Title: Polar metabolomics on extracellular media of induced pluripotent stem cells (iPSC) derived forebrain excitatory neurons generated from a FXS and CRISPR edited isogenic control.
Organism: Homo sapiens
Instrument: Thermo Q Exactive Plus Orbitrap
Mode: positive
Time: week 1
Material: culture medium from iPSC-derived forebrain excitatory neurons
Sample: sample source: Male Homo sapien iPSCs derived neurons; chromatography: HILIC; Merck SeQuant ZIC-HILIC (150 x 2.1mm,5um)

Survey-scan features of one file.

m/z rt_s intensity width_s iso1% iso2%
198.080 328 1.9e5 30 - -
152.082 328 1.7e5 34 - -
148.097 328 1.5e5 19 - -
132.095 328 1.4e5 13 - -
155.154 328 1.2e5 27 - -
132.110 328 1.1e5 7 - -
543.150 328 8.7e4 6 - -
108.056 328 7.2e4 17 - -
234.185 328 6.7e4 10 - -
133.079 328 5.9e4 14 - -
759.266 330 3.5e5 10 - -
710.274 330 3.1e5 7 - -
277.199 330 2.1e5 33 - -
154.053 330 1.3e5 6 - -
383.217 330 9.5e4 27 - -
96.045 330 8.6e4 24 - -
739.283 331 4.7e5 16 - -
753.250 331 4.1e5 7 - -
327.206 331 3.0e5 11 - -
129.139 331 1.9e5 17 - -
372.318 331 1.5e5 32 - -
143.118 331 1.3e5 14 - -
536.120 331 1.2e5 7 - -
157.097 331 1.1e5 24 - -
115.050 331 9.7e4 27 - -
185.128 331 6.9e4 10 - -
113.060 331 5.9e4 23 - -
115.123 332 2.2e5 29 - -
404.184 332 1.6e5 11 - -
157.133 332 1.4e5 9 - -
234.149 332 1.3e5 13 - -
89.071 332 1.0e5 9 - -
342.169 334 3.0e5 16 - -
607.239 334 1.9e5 13 - -
76.076 334 1.7e5 31 - -
615.228 334 1.5e5 6 - -
299.043 335 3.9e5 6 - -
771.222 335 2.5e5 9 - -
102.092 335 2.0e5 32 - -
119.086 335 1.3e5 27 - -
235.075 340 4.0e5 24 - -
312.194 340 3.1e5 16 - -
74.060 341 1.6e5 18 - -
174.149 342 3.0e5 11 - -
212.100 342 2.7e5 8 - -
79.478 342 1.8e5 20 - -
515.161 344 4.4e5 25 - -
133.108 344 4.2e5 7 - -
119.300 344 3.4e5 14 - -
240.914 344 2.4e5 13 - -
242.098 347 4.1e5 18 - -
237.318 347 2.4e5 16 - -
70.074 348 2.7e5 11 - -
74.061 348 2.5e5 73 - -
132.115 351 4.0e5 16 - -
132.086 351 3.9e5 16 - -
106.087 351 3.1e5 24 - -
132.150 351 2.9e5 17 - -
158.118 351 2.5e5 27 - -
132.118 352 4.2e5 21 - -
86.104 352 3.9e5 8 - -
86.091 352 2.9e5 13 - -
115.076 354 2.4e5 17 - -
678.791 355 2.8e5 6 - -
206.094 356 3.3e5 16 - -
976.385 356 2.3e5 16 - -
109.064 356 2.3e5 11 - -
734.276 356 2.3e5 13 - -
157.134 356 1.3e5 39 - -
205.087 358 3.5e5 4 - -
151.058 358 2.3e5 10 - -
205.106 358 2.3e5 13 - -
115.123 358 2.3e5 13 - -
127.123 358 1.8e5 21 - -
117.057 358 1.8e5 16 - -
87.027 359 4.4e5 14 - -
159.076 359 4.2e5 9 - -
155.118 359 3.3e5 40 - -
710.274 359 2.7e5 11 - -
327.206 359 2.3e5 14 - -
143.073 359 2.3e5 14 - -
160.076 359 2.2e5 16 - -
239.075 359 2.0e5 6 - -
142.065 359 1.9e5 13 - -
170.096 359 1.5e5 17 - -
242.113 359 1.2e5 16 - -
451.197 359 1.1e5 7 - -
759.267 361 4.5e5 11 - -
86.094 361 4.4e5 6 - -
299.043 361 2.5e5 16 - -
302.114 361 2.3e5 21 - -
102.092 361 1.4e5 53 - -
164.092 361 1.1e5 13 - -
189.068 362 2.9e5 11 - -
91.055 362 2.3e5 44 - -
244.129 362 1.7e5 9 - -
179.064 362 1.6e5 33 - -
158.154 362 1.4e5 53 - -
115.054 362 1.3e5 13 - -
775.232 362 1.2e5 6 - -
117.103 362 1.2e5 46 - -
409.187 362 1.0e5 7 - -
115.087 364 4.7e5 13 9 -
521.170 364 4.0e5 11 - -
188.083 364 2.3e5 7 - -
781.248 364 1.8e5 10 - -
226.118 364 1.5e5 36 - -
212.105 364 1.5e5 19 - -
418.112 364 1.5e5 17 - -
273.159 364 1.4e5 10 - -
803.230 364 1.3e5 4 - -
122.097 364 1.2e5 45 - -
732.255 364 1.2e5 7 - -
169.133 364 9.4e4 13 - -
170.081 364 8.4e4 13 - -
167.118 364 6.9e4 29 - -
188.154 364 5.7e4 9 - -
129.102 365 4.3e5 14 - -
130.065 365 3.6e5 20 - -
543.150 365 2.6e5 9 - -
144.102 365 2.3e5 50 - -
223.075 365 1.7e5 35 - -
212.084 365 1.7e5 17 - -
148.043 365 1.6e5 13 - -
148.097 365 1.6e5 36 - -
137.082 365 1.5e5 37 - -
202.108 365 1.5e5 30 - -
250.093 365 1.3e5 35 - -
118.082 365 1.2e5 6 - -
114.055 365 1.2e5 29 - -
487.147 365 1.1e5 9 - -
169.097 365 9.0e4 37 - -
88.113 365 8.5e4 30 - -
192.102 365 6.3e4 30 - -
106.053 365 6.2e4 29 - -
182.092 365 5.9e4 25 - -
149.060 365 5.9e4 23 - -
185.128 365 5.9e4 32 - -
416.184 365 5.2e4 6 - -
227.079 366 3.9e5 10 - -
367.150 366 3.2e5 16 - -
236.082 366 2.5e5 20 - -
182.085 366 2.2e5 30 - -
406.167 366 2.2e5 30 - -
190.051 366 2.1e5 33 - -
540.220 366 1.9e5 10 - -
220.133 366 1.2e5 43 - -
126.091 366 9.1e4 23 - -
195.088 366 8.5e4 29 - -
121.040 366 7.3e4 14 - -
224.114 366 7.3e4 22 - -
155.081 366 6.7e4 29 - -
270.217 366 6.4e4 14 - -
144.066 368 4.1e5 40 - -
249.061 368 4.1e5 14 - -
389.131 368 1.2e5 9 - -
513.208 368 9.3e4 12 - -
222.112 368 8.2e4 19 - -
165.102 368 7.7e4 33 - -
217.062 368 7.1e4 26 - -
192.138 368 6.7e4 27 - -
99.056 369 2.0e5 39 - -
494.157 369 2.0e5 13 - -
126.066 369 1.6e5 47 - -
168.149 369 1.2e5 42 - -
103.087 369 7.4e4 22 - -
105.103 369 4.6e4 25 - -
197.128 369 4.4e4 16 - -
157.076 371 2.9e5 29 - -
86.061 371 2.3e5 37 - -
97.992 371 2.2e5 50 - -
160.097 371 1.5e5 16 - -
145.076 371 1.2e5 27 - -
118.082 371 1.1e5 17 - -
138.055 371 1.0e5 17 - -
96.045 371 8.1e4 32 - -
171.092 371 7.7e4 19 - -
159.149 371 7.3e4 29 - -
212.128 371 6.6e4 27 - -
244.118 371 5.2e4 17 - -
123.067 371 5.0e4 25 - -
216.123 371 4.5e4 14 - -
168.138 372 2.9e5 45 - -
109.076 372 2.6e5 47 - -
236.073 372 2.2e5 17 - -
277.199 372 2.0e5 36 - -
244.092 372 1.1e5 9 - -
142.086 372 9.6e4 36 - -
114.128 372 5.7e4 29 - -
175.119 372 4.8e4 26 - -
112.051 374 4.2e5 16 - -
266.074 374 1.9e5 14 - -
175.087 374 1.7e5 33 - -
226.107 374 1.2e5 32 - -
151.087 374 9.1e4 23 - -
187.116 374 8.3e4 26 - -
196.097 374 7.3e4 17 - -
72.045 374 5.7e4 25 - -
261.121 374 5.4e4 27 - -
183.092 375 2.8e5 33 - -
